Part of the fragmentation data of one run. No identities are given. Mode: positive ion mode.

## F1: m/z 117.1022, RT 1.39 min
m/e = 117.1026, 100.0753, 99.9416, 74.0963, 72.0444, 61.9434, 59.0493, 55.9666, 54.9900, 51.9594
Relative = 39, 70, 7, 100, 85, 6, 10, 6, 5, 5

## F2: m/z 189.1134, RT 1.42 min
m/e = 189.1124, 148.0866, 123.9648, 107.0602, 66.0340, 64.9273, 62.9819
Relative = 88, 44, 7, 100, 42, 16, 19

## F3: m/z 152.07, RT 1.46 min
m/e = 152.0710, 111.0441, 110.0597, 92.0496, 65.0386
Relative = 62, 8, 100, 9, 20

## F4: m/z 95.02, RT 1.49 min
m/e = 68.0496, 67.0288, 54.0343, 53.9977
Relative = 4, 3, 78, 100

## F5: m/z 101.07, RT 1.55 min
m/e = 80.9541, 60.0448, 59.0606, 57.0712
Relative = 4, 47, 100, 4

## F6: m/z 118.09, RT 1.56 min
m/e = 59.0730, 58.0650, 54.0168, 51.0670
Relative = 28, 100, 13, 13

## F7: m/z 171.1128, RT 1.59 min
m/e = 171.1134, 125.1076, 112.0757, 108.0804, 89.0706, 84.0809, 72.0445, 57.0573, 55.0542
Relative = 75, 100, 6, 8, 8, 7, 19, 9, 6

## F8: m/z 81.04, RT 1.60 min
m/e = 54.0343, 53.9977
Relative = 100, 42

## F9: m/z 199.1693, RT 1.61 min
m/e = 158.1548, 111.1164, 69.0700, 55.0544, 53.0022
Relative = 9, 73, 100, 16, 11

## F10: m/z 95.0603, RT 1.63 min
m/e = 95.0600, 68.0496, 54.0343, 53.9977
Relative = 34, 4, 73, 100

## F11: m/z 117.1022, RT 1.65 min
m/e = 117.1026, 100.0754, 74.0964, 72.0446, 63.9045, 63.8851, 59.0493
Relative = 23, 60, 100, 56, 5, 5, 9

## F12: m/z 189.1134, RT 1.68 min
m/e = 189.1127, 148.0867, 123.9648, 107.0602, 104.0459, 66.0340, 64.9273, 62.9818
Relative = 100, 54, 6, 91, 4, 48, 17, 17

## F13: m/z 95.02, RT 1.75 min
m/e = 68.0496, 67.0288, 54.0342, 53.9977
Relative = 4, 3, 83, 100

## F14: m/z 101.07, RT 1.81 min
m/e = 101.0713, 75.0776, 71.1008, 60.0449, 59.0606
Relative = 4, 3, 4, 40, 100

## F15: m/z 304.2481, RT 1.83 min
m/e = 199.1683, 111.1173, 69.0699, 55.0546, 53.0028
Relative = 13, 100, 69, 12, 5

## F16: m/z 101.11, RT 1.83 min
m/e = 101.1076, 60.0447, 59.0605
Relative = 48, 28, 100

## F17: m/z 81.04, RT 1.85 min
m/e = 54.0342, 53.9977
Relative = 100, 41

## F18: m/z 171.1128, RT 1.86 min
m/e = 171.1134, 125.1077, 108.0804, 89.0707, 84.0809, 72.0446, 57.0573, 55.0542
Relative = 75, 100, 3, 11, 9, 18, 10, 8

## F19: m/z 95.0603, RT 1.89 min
m/e = 95.0601, 68.0496, 54.0342, 53.9977
Relative = 26, 3, 81, 100

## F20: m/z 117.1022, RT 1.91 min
m/e = 117.1014, 100.0755, 86.0475, 82.9910, 74.0965, 72.0810, 72.0444, 51.9637
Relative = 22, 58, 5, 6, 100, 6, 53, 5

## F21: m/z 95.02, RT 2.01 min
m/e = 68.0496, 54.0342, 53.9977
Relative = 7, 80, 100

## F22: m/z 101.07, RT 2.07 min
m/e = 60.0448, 59.0606
Relative = 26, 100

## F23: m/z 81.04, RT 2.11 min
m/e = 54.0343, 53.9977
Relative = 100, 38

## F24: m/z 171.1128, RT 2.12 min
m/e = 171.1134, 125.1076, 108.0804, 89.0710, 84.0809, 72.0446, 57.0575, 55.0546
Relative = 85, 100, 9, 13, 10, 18, 10, 7

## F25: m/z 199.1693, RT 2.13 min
m/e = 158.1548, 111.1164, 69.0700, 55.0547, 53.0026
Relative = 8, 65, 100, 16, 11

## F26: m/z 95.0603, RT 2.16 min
m/e = 95.0600, 54.0343, 53.9977
Relative = 26, 90, 100

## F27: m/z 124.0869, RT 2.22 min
m/e = 124.0866, 107.0603, 84.0875, 83.0606
Relative = 100, 3, 2, 13

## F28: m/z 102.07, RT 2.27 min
m/e = 74.0965, 61.0398, 58.0654, 57.0450
Relative = 16, 100, 9, 5

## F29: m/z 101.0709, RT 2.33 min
m/e = 101.0713, 60.0447, 59.0606
Relative = 5, 35, 100

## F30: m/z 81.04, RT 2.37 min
m/e = 54.0342, 53.9977
Relative = 100, 36

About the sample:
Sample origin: Homo sapiens
MS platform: Q Exactive
Study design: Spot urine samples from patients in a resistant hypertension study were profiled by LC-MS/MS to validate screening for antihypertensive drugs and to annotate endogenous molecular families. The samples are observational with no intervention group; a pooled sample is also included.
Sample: extract: chloroform/methanol/water (1:3:1); clinical group: resistant hypertension patients; material: urine; smoking: NonSmoker; method: pHILIC, Q Exactive, positive mode MS/MS
Data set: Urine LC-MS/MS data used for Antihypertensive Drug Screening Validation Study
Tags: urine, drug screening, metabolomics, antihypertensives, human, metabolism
